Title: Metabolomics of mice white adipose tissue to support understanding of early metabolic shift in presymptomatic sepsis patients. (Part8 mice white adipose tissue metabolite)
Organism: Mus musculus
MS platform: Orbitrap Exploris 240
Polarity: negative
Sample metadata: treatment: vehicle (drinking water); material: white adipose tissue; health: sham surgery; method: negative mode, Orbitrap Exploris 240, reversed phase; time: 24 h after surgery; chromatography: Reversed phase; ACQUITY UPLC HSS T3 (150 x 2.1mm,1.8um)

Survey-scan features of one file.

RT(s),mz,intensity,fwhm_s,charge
148,157.931,4.4e4,7,-
148,299.919,4.2e4,6,-
148,288.066,4.2e4,4,-
148,669.080,3.9e4,4,1
149,430.942,8.2e4,5,-
149,432.938,6.2e4,5,-
149,406.002,5.7e4,5,-
149,404.993,3.9e4,5,-
150,111.020,2.2e5,4,-
150,171.947,4.0e4,5,-
151,255.822,7.5e4,87,-
151,257.819,7.2e4,38,-
152,100.934,2.6e5,5,-
152,129.936,2.0e5,6,-
153,303.913,8.6e4,90,-
153,102.934,7.9e4,13,-
155,102.949,2.6e5,7,-
155,128.035,7.0e4,2,-
157,252.900,1.9e5,5,-
157,288.877,7.6e4,5,-
157,290.874,7.6e4,5,-
157,262.929,2.2e5,5,1
157,128.035,2.0e5,5,1
157,123.902,1.5e5,10,-
157,272.958,1.2e5,5,-
157,254.897,1.1e5,5,-
157,228.968,7.0e4,5,-
157,218.939,5.4e4,5,-
157,298.906,5.2e4,5,-
159,197.808,1.1e5,52,-
159,165.844,8.8e4,20,-
159,265.890,8.2e4,89,-
159,226.900,7.3e4,90,-
159,242.887,6.6e4,88,-
159,199.805,5.3e4,17,-
160,129.867,1.6e5,89,-
160,195.811,8.6e4,14,-
160,122.894,4.9e4,52,-
160,265.851,4.8e4,90,-
160,159.860,3.5e4,88,-
161,102.949,2.7e5,4,-
162,145.941,5.1e4,98,-
163,199.899,1.9e5,91,-
163,258.182,1.1e5,4,1
163,102.934,7.8e4,4,-
163,216.870,3.8e4,31,-
165,102.934,8.3e4,11,-
166,248.904,8.4e4,90,-
167,119.907,1.0e5,3,-
167,169.907,6.7e4,91,-
167,145.881,6.6e4,79,-
167,101.934,6.3e4,3,-
167,115.921,6.1e4,3,-
167,163.897,5.3e4,3,-
167,134.895,4.6e4,4,-
167,99.926,4.2e4,3,-
167,121.905,3.7e4,5,-
167,130.936,3.5e4,5,-
167,133.907,1.0e5,20,-
167,315.864,4.1e4,90,-
170,287.926,1.9e5,5,1
171,297.955,1.1e5,5,-
171,307.984,8.0e4,5,-
171,299.952,4.0e4,5,-
173,322.045,9.8e4,5,-
173,103.920,5.2e4,59,-
174,133.907,8.8e4,7,-
176,220.909,5.8e4,90,-
176,126.874,3.8e4,88,-
177,102.934,7.9e4,11,-
180,179.981,3.5e4,142,-
182,157.872,1.4e5,20,-
182,263.866,3.8e4,90,-
182,245.114,1.5e5,5,1
183,123.902,1.6e5,23,-
183,133.907,1.1e5,8,-
184,187.109,1.9e5,5,1
184,332.031,4.0e4,5,-
184,322.002,3.6e4,5,-
186,192.929,5.1e4,112,-
186,151.897,3.8e4,80,-
187,163.847,2.6e5,79,-
187,161.850,2.5e5,75,-
187,187.874,2.0e5,89,-
187,219.863,2.0e5,89,-
187,144.923,1.9e5,3,1
187,173.926,1.5e5,4,-
187,119.908,1.3e5,3,-
187,123.878,1.1e5,88,-
187,85.947,1.0e5,3,-
187,293.885,1.0e5,89,-
187,143.884,9.6e4,89,-
187,148.879,8.6e4,90,-
187,91.912,8.0e4,88,-
187,134.895,7.9e4,4,-
187,352.853,7.5e4,89,-
187,101.934,6.6e4,3,-
187,115.921,6.0e4,4,-
187,99.926,5.2e4,3,-
187,163.897,4.7e4,3,-
187,130.936,4.5e4,4,-
187,98.939,3.7e4,4,-
187,203.844,3.7e4,50,-
190,102.934,7.5e4,7,-
191,482.790,3.8e4,8,-
192,133.907,9.6e4,14,-
192,227.901,3.7e4,90,-
193,153.913,1.6e5,91,-
193,119.908,6.1e4,4,-
193,171.879,5.0e4,80,-
193,157.863,4.8e4,88,-
193,285.853,4.1e4,60,-
194,322.045,3.9e4,6,-
194,455.787,3.9e4,78,-
195,102.949,2.6e5,10,-
197,123.902,1.7e5,22,-
197,267.848,3.8e4,75,-
199,102.934,7.5e4,4,-
199,237.930,4.5e4,92,-
200,242.078,1.8e5,4,1
200,366.943,3.9e4,5,-
200,387.001,3.8e4,5,-
201,136.863,1.3e5,23,-
203,133.907,1.1e5,6,-
204,240.872,4.7e4,89,-
207,656.715,1.1e5,67,-
207,611.718,4.1e4,30,-
208,102.934,8.0e4,17,-
208,453.786,6.9e4,89,-
208,498.785,5.5e4,89,-
208,496.790,5.5e4,91,-
209,223.902,1.4e5,91,-
209,244.130,4.0e4,5,-
212,173.093,1.1e5,5,-
212,98.907,4.7e4,19,-
212,461.795,4.1e4,78,-
213,455.758,3.5e4,77,-
215,195.907,3.6e4,90,-
216,116.929,2.5e5,59,-
216,275.919,8.2e4,90,-
216,323.029,6.6e4,6,-
217,129.936,2.4e5,16,-
217,133.907,1.1e5,14,-
217,85.947,7.5e4,17,-
217,119.908,6.8e4,5,-
217,210.879,6.4e4,32,-
217,163.897,3.8e4,5,-
217,216.871,3.8e4,23,-
217,101.934,3.8e4,18,-
218,189.871,1.4e5,89,-
218,238.875,1.3e5,89,-
218,100.934,2.7e5,2,-
218,209.834,2.0e5,88,-
218,213.873,1.1e5,89,-
218,228.846,6.4e4,82,-
218,283.856,6.4e4,46,-
218,230.843,4.7e4,15,-
218,179.842,3.5e4,79,-
222,500.785,4.4e4,77,-
224,102.934,7.6e4,10,-
225,311.944,4.6e4,6,-
225,312.952,4.3e4,5,-
226,244.130,9.2e4,6,-
226,264.920,6.0e4,5,-
226,335.050,5.1e4,5,-
226,281.014,4.1e4,6,-
226,266.917,4.0e4,6,-
227,166.013,5.3e4,5,-
227,122.000,4.4e4,5,-
230,275.010,1.7e5,4,-
230,276.018,6.6e4,5,-
230,342.997,5.8e4,4,-
230,264.981,4.5e4,4,-
230,596.882,3.9e4,4,-
231,346.056,1.7e5,6,1
231,123.902,1.6e5,16,-
233,482.791,3.8e4,8,1
234,465.787,1.1e5,91,-
236,123.902,1.7e5,6,-
236,144.923,1.6e5,3,-
236,173.926,1.5e5,4,-
236,119.907,1.0e5,4,-
236,252.916,9.2e4,90,-
236,141.912,6.4e4,114,-
236,101.934,6.0e4,5,-
236,309.856,5.5e4,90,-
236,163.897,5.2e4,6,-
236,115.921,5.0e4,5,-
236,134.895,4.7e4,4,-
236,130.936,4.5e4,4,-
236,117.929,3.7e4,28,-
237,155.910,5.5e4,90,-
238,179.936,1.5e5,132,-
239,117.936,3.7e4,110,-
239,548.939,3.7e4,7,-
240,353.060,2.3e5,6,1
240,606.944,1.5e5,6,1
240,399.065,1.3e5,6,1
240,267.012,9.8e4,6,-
240,302.063,8.0e4,6,-
